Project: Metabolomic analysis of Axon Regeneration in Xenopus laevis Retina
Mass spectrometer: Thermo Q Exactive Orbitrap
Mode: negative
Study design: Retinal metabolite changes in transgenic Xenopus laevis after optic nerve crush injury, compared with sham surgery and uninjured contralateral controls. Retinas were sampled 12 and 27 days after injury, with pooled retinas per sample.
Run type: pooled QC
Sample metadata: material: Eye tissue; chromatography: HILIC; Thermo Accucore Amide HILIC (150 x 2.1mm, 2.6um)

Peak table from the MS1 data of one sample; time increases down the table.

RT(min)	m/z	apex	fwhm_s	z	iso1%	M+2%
12.76	221.800	3.7e3	5	-	-	-
12.76	125.899	3.4e3	9	-	-	-
12.76	330.964	3.4e3	11	-	-	-
12.76	209.061	3.3e3	48	-	-	-
12.76	238.093	2.7e3	9	-	-	-
12.76	125.898	2.7e3	7	-	-	-
12.76	182.022	2.6e3	9	-	-	-
12.76	316.948	2.5e3	11	-	-	-
12.76	259.816	2.3e3	11	-	-	-
12.76	238.931	2.3e3	14	-	-	-
12.76	179.841	2.2e3	14	-	-	-
12.76	135.075	2.2e3	9	-	-	-
12.76	140.912	2.2e3	7	-	-	-
12.76	176.817	1.9e3	9	-	-	-
12.76	210.071	1.9e3	16	-	-	-
12.76	305.963	1.5e3	11	-	-	-
12.76	236.080	1.3e3	60	-	-	-
12.76	142.909	1.3e3	9	-	-	-
12.76	145.050	1.0e3	12	-	-	-
12.76	321.103	1.0e3	9	-	-	-
12.76	312.172	1.0e3	18	-	-	-
12.76	293.179	1.0e3	13	-	-	-
12.76	87.719	9.6e2	77	-	-	-
12.76	121.028	8.7e2	12	-	-	-
12.76	237.089	7.0e2	35	-	-	-
12.76	192.051	6.8e2	26	-	-	-
12.76	163.846	6.5e2	23	-	-	-
12.76	118.991	6.3e2	61	-	-	-
12.79	230.007	1.7e3	14	-	-	-
12.79	409.656	7.7e2	11	-	-	-
12.79	224.982	7.5e2	33	-	-	-
12.85	132.899	7.4e2	21	-	-	-
12.88	107.993	6.0e3	11	-	-	-
12.88	211.973	1.0e3	11	-	-	-
12.88	174.938	7.2e2	12	-	-	-
12.90	134.894	1.8e4	18	-	-	-
12.90	160.842	1.4e4	10	-	-	-
12.90	173.084	9.2e3	6	-	-	-
12.90	236.096	7.9e3	50	-	-	-
12.90	68.994	7.4e3	8	-	-	-
12.90	169.833	5.4e3	39	-	-	-
12.90	136.891	5.2e3	16	-	-	-
12.90	188.897	4.8e3	22	-	-	-
12.90	144.922	3.7e3	21	-	-	-
12.90	153.868	3.3e3	9	-	-	-
12.90	190.894	2.9e3	20	-	-	-
12.90	156.056	2.9e3	12	-	-	-
12.90	187.106	2.8e3	9	-	-	-
12.90	172.842	2.7e3	17	-	-	-
12.90	155.865	2.6e3	21	-	-	-
12.90	150.888	2.3e3	16	-	-	-
12.90	242.002	1.3e3	32	-	-	-
12.90	245.984	1.2e3	43	-	-	-
12.90	176.836	7.4e2	20	-	-	-
12.94	213.970	9.2e2	8	-	-	-
12.97	158.846	1.2e4	7	-	-	-
12.97	180.972	9.8e3	7	-	-	-
12.97	194.915	4.7e3	6	-	-	-
13.02	90.979	1.5e3	14	-	-	-
13.05	189.857	1.4e4	6	-	-	-
13.05	92.927	6.7e3	5	-	-	-
13.05	104.953	5.0e3	8	-	-	-
13.07	80.974	9.7e4	6	-	-	-
13.07	84.950	6.0e4	6	-	-	-
13.07	119.034	4.2e4	6	-	-	-
13.07	92.006	3.9e4	5	-	-	-
13.07	82.971	3.7e4	6	-	-	-
13.07	204.944	2.5e4	16	-	-	-
13.07	102.956	2.4e4	6	-	-	-
13.07	190.928	2.4e4	13	-	-	-
13.07	172.867	1.8e4	16	-	-	-
13.07	184.886	1.6e4	16	-	-	-
13.07	180.899	1.4e4	13	-	-	-
13.07	128.958	1.4e4	9	-	-	-
13.07	94.989	1.4e4	6	-	-	-
13.07	107.993	1.3e4	5	-	-	-
13.07	129.975	9.8e3	13	-	-	-
13.07	186.883	9.3e3	9	-	-	-
13.07	94.924	7.4e3	23	-	-	-
13.07	89.023	5.7e3	22	-	-	-
13.07	188.971	5.5e3	9	-	-	-
13.07	135.970	5.3e3	25	-	-	-
13.07	96.986	5.1e3	8	-	-	-
13.07	183.848	3.2e3	20	-	-	-
13.07	96.959	3.2e3	20	-	-	-
13.07	130.956	2.7e3	22	-	-	-
13.07	305.963	2.6e3	24	-	-	-
13.07	262.903	2.5e3	22	-	-	-
13.07	137.008	2.3e3	27	-	-	-
13.07	192.928	2.2e3	22	-	-	-
13.07	75.007	2.2e3	11	-	-	-
13.07	208.939	1.7e3	25	-	-	-
13.07	135.075	1.6e3	11	-	-	-
13.07	181.899	1.6e3	25	-	-	-
13.07	188.932	1.3e3	22	-	-	-
13.07	144.894	1.3e3	21	-	-	-
13.07	156.911	1.3e3	13	-	-	-
13.07	195.804	9.4e2	10	-	-	-
13.07	192.919	7.5e2	16	-	-	-
13.07	145.949	7.2e2	9	-	-	-
